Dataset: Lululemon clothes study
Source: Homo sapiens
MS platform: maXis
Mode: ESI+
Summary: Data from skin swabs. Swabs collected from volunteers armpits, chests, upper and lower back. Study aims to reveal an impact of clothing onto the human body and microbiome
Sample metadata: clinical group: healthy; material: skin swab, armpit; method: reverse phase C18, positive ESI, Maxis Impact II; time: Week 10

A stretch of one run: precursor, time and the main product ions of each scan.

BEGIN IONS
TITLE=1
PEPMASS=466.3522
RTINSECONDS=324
85.030 393
91.058 168
101.095 163
109.103 129
111.080 140
130.045 157
144.100 191
146.115 191
150.070 191
151.040 163
151.077 168
154.041 135
161.126 146
161.158 157
187.142 135
188.118 152
191.176 163
192.022 152
207.165 185
216.172 157
239.120 157
241.194 152
249.152 196
277.091 202
279.130 140
291.274 146
293.685 180
365.176 180
389.266 146
389.671 185
409.143 174
429.309 157
430.304 152
447.326 140
464.325 140
466.352 999
END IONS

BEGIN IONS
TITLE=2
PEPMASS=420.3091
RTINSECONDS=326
95.080 226
135.108 322
143.086 282
147.113 177
149.064 193
151.094 242
157.053 161
179.143 218
183.131 242
190.945 145
208.034 169
216.945 193
225.111 129
231.941 266
245.123 201
248.238 185
251.146 226
259.139 113
275.175 129
287.196 161
291.161 185
292.131 185
297.207 161
323.256 274
337.111 193
378.183 177
382.163 193
387.218 177
401.111 129
402.260 193
403.223 250
405.141 145
418.277 177
418.349 201
418.786 193
420.307 999
END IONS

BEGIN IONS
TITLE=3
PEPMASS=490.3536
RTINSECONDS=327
91.076 138
95.047 144
99.075 211
119.093 175
125.096 193
131.085 150
144.104 205
170.083 126
171.110 138
191.109 150
196.097 180
231.141 150
232.171 126
257.221 162
261.123 120
263.203 138
275.141 187
303.050 144
312.237 144
317.151 205
350.193 126
351.181 138
388.283 193
410.303 126
429.316 144
454.303 126
470.313 138
471.229 199
471.268 162
472.336 175
473.250 126
473.289 169
488.328 180
488.359 132
488.402 138
490.353 999
END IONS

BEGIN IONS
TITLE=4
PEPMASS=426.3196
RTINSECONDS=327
85.030 50
121.100 121
124.123 88
135.121 62
149.129 74
175.151 50
191.189 76
192.182 50
209.188 109
225.143 59
235.170 59
237.085 62
239.163 66
239.233 66
240.239 47
242.135 66
249.226 57
257.225 59
260.204 50
263.142 85
284.115 50
301.181 62
302.177 57
309.095 57
391.254 90
395.097 50
400.156 50
401.189 64
403.110 57
415.324 69
418.426 69
424.206 74
424.258 52
424.307 50
424.346 55
426.320 999
END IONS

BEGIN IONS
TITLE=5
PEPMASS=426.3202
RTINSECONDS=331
85.036 91
97.111 106
107.092 140
109.097 53
113.062 125
125.102 151
125.124 79
133.060 114
139.114 231
173.099 91
175.078 95
175.115 53
178.020 117
190.112 87
191.157 102
191.180 322
209.173 64
219.204 72
234.222 91
239.247 91
240.104 79
245.163 98
254.108 83
312.157 79
323.156 76
326.156 95
346.296 83
353.089 79
363.018 72
369.135 57
387.155 83
391.178 102
394.244 102
406.076 57
411.192 79
426.325 999
END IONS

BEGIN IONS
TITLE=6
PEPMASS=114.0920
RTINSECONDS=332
114.091 999
END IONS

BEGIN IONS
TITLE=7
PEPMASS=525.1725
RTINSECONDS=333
139.121 81
141.094 97
163.112 87
165.125 106
181.121 97
184.121 106
190.150 64
193.086 84
239.129 74
243.096 100
249.183 103
271.162 71
285.144 68
310.175 100
323.152 64
327.192 110
333.086 87
339.136 64
342.267 122
358.263 87
361.277 64
367.229 100
378.217 68
385.275 90
411.163 68
414.258 74
455.068 71
463.334 77
465.246 90
467.308 71
493.313 77
507.215 81
523.161 103
523.280 100
523.316 180
525.174 999
END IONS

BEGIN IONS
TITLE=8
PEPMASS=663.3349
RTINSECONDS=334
123.067 266
124.114 225
173.135 408
193.097 283
210.110 225
226.190 225
249.075 225
249.112 458
251.038 216
266.158 316
274.148 266
281.129 300
294.132 250
314.147 250
333.202 241
334.217 241
335.241 241
338.099 233
365.115 241
365.220 250
369.247 216
372.309 483
373.321 341
381.264 283
394.291 216
397.191 258
397.306 225
409.344 233
415.252 266
469.264 216
475.255 225
525.095 308
529.324 333
649.283 216
660.024 275
663.336 999
END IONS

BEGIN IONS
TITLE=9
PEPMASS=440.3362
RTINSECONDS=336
93.068 129
111.115 97
119.088 120
123.073 97
125.097 101
135.084 120
135.117 115
161.130 101
167.107 97
168.112 147
170.117 124
171.061 101
171.168 129
173.049 97
173.130 101
173.159 143
175.067 193
191.200 110
209.152 170
213.067 157
219.210 143
237.230 120
239.123 106
283.173 138
285.117 110
315.161 120
335.241 129
368.230 110
378.229 134
379.244 115
383.109 152
425.340 106
425.829 115
438.267 115
438.325 138
440.332 999
END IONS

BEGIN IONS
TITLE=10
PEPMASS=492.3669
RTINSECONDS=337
95.086 54
99.045 44
107.084 48
123.082 52
124.092 57
133.108 50
144.107 44
157.040 48
160.117 50
179.084 44
183.101 83
184.078 87
189.097 44
199.146 50
231.171 46
233.195 48
239.126 44
241.113 44
244.094 50
263.058 48
278.092 63
289.213 52
289.264 72
299.215 44
303.196 44
331.072 59
331.260 57
426.174 50
431.278 52
457.305 48
472.258 50
487.347 70
490.285 56
490.301 57
490.347 80
492.369 999
END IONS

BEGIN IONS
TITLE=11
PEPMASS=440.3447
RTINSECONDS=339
97.106 212
98.984 170
115.112 188
116.118 235
119.079 159
123.080 176
131.032 147
147.079 147
149.132 170
165.126 159
173.135 153
173.153 353
175.122 182
225.155 206
231.201 153
232.196 147
237.086 153
251.202 200
263.165 182
285.144 165
309.173 194
315.236 165
324.234 159
338.306 182
339.305 147
341.182 176
345.129 229
378.311 153
383.152 153
383.273 165
423.329 388
424.328 165
425.322 223
425.337 159
438.319 270
440.345 999
END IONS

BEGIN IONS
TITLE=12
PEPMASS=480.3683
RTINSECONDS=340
99.080 125
107.086 81
110.106 87
135.119 109
141.120 106
149.132 119
161.134 100
161.173 128
163.151 125
169.118 94
183.099 78
184.127 78
189.160 81
191.107 78
191.178 81
199.121 103
205.198 97
208.097 84
217.156 97
237.187 91
249.189 81
251.199 84
273.255 115
283.150 81
291.259 87
301.244 87
303.117 91
317.162 103
319.269 84
332.215 84
347.263 91
349.289 84
352.224 84
398.736 103
460.253 103
480.369 999
END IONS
